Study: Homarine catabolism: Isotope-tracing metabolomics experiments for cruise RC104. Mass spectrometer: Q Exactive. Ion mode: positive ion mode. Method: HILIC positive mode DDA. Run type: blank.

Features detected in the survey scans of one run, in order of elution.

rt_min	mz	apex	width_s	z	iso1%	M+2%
8.52	162.1122	1.9e4	11	-	-	-
8.52	166.0497	1.9e4	105	-	-	-
8.52	112.0758	6.7e3	10	-	-	-
8.52	118.0350	5.5e3	32	-	-	-
8.52	375.8791	5.2e3	7	-	-	-
8.55	165.9237	9.5e3	53	-	-	-
8.57	167.9216	1.1e4	51	-	-	-
8.57	126.0774	1.0e4	95	-	-	-
8.57	87.0557	6.6e3	27	-	-	-
8.57	123.1168	6.5e3	62	-	-	-
8.57	287.8273	5.4e3	6	-	-	-
8.59	148.0966	2.3e4	9	-	-	-
8.59	149.9711	1.1e4	43	-	-	-
8.59	357.0145	6.6e3	12	-	-	-
8.59	142.8691	6.0e3	43	-	-	-
8.59	90.0554	5.5e3	10	-	-	-
8.59	112.0952	5.3e3	29	-	-	-
8.62	83.0658	8.9e3	16	-	-	-
8.62	181.1626	6.8e3	80	-	-	-
8.62	351.7409	6.1e3	44	-	-	-
8.62	98.9950	5.7e3	21	-	-	-
8.62	311.9372	5.5e3	11	-	-	-
8.64	299.8837	1.6e4	40	-	-	-
8.64	246.9924	1.3e4	57	-	-	-
8.64	425.7874	9.6e3	21	-	-	-
8.64	116.1265	5.4e3	55	-	-	-
8.67	165.0638	2.3e4	45	-	-	-
8.67	310.8894	1.1e4	10	-	-	-
8.67	309.8716	1.0e4	36	-	-	-
8.67	344.7876	8.9e3	48	-	-	-
8.67	317.8428	7.3e3	16	-	-	-
8.67	118.1227	6.6e3	17	-	-	-
8.67	226.2104	5.6e3	18	-	-	-
8.67	343.8280	5.6e3	31	-	-	-
8.67	610.6984	5.3e3	6	-	-	-
8.67	453.6489	5.3e3	7	-	-	-
8.69	281.9082	2.3e4	48	-	-	-
8.69	228.9807	2.1e4	51	-	-	-
8.69	116.9846	1.2e4	29	-	-	-
8.69	339.8323	1.2e4	34	-	-	-
8.69	114.9867	1.2e4	27	-	-	-
8.69	441.7402	1.0e4	27	-	-	-
8.69	346.7855	8.7e3	44	-	-	-
8.69	312.8873	8.7e3	20	-	-	-
8.69	605.7431	8.3e3	13	-	-	-
8.69	297.8857	7.6e3	28	-	-	-
8.69	199.1692	7.3e3	23	-	-	-
8.69	250.9877	6.6e3	17	-	-	-
8.69	440.7808	6.2e3	18	-	-	-
8.69	188.0916	5.6e3	37	-	-	-
8.69	423.7896	5.3e3	21	-	-	-
8.72	397.7563	2.4e4	23	-	-	-
8.72	399.7543	1.7e4	26	-	-	-
8.72	395.7583	1.6e4	23	-	-	-
8.72	443.7382	1.2e4	40	-	-	-
8.72	438.7828	1.0e4	24	-	-	-
8.72	213.0942	9.5e3	31	-	-	-
8.72	607.7411	8.9e3	8	-	-	-
8.72	445.7361	8.7e3	34	-	-	-
8.72	242.8797	8.5e3	46	-	-	-
8.72	315.8449	7.6e3	17	-	-	-
8.72	150.0265	7.5e3	102	-	-	-
8.72	401.7518	6.4e3	14	-	-	-
8.72	603.7452	6.2e3	11	-	-	-
8.72	450.6915	6.0e3	24	-	-	-
8.74	248.9903	1.8e4	57	-	-	-
8.74	115.0600	1.1e4	10	-	-	-
8.74	202.9312	9.1e3	60	-	-	-
8.74	301.8817	8.2e3	30	-	-	-
8.74	411.7992	6.4e3	19	-	-	-
8.74	124.0951	5.8e3	24	-	-	-
8.74	180.0728	5.7e3	20	-	-	-
8.74	404.7093	5.6e3	20	-	-	-
8.76	448.6937	7.6e3	40	-	-	-
8.76	402.7115	6.4e3	27	-	-	-
8.76	226.1035	5.9e3	41	-	-	-
8.76	436.7847	5.6e3	23	-	-	-
8.76	159.0302	5.6e3	19	-	-	-
8.76	311.8695	5.4e3	19	-	-	-
8.79	341.8302	1.4e4	43	-	-	-
8.81	172.1096	9.0e3	20	-	-	-
8.81	242.1578	6.7e3	16	-	-	-
8.81	244.8776	5.7e3	14	-	-	-
8.81	192.0616	5.6e3	26	-	-	-
8.84	201.0868	7.1e3	63	-	-	-
8.84	140.0148	5.6e3	83	-	-	-
8.86	147.9731	9.8e3	61	-	-	-
8.86	349.7430	7.4e3	41	-	-	-
8.86	214.1798	6.8e3	11	-	-	-
8.86	167.0613	5.2e3	13	-	-	-
8.88	236.1490	2.0e4	17	-	-	-
8.88	304.8391	7.2e3	53	-	-	-
8.88	221.0231	6.3e3	13	-	-	-
8.88	165.1384	5.6e3	48	-	-	-
8.88	105.0682	5.5e3	14	-	-	-
8.91	226.9828	2.4e4	53	-	-	-
8.91	95.0495	1.7e4	41	-	-	-
8.91	143.0550	1.2e4	70	-	-	-
8.91	190.1629	6.5e3	21	-	-	-
8.91	331.8536	5.8e3	31	-	-	-
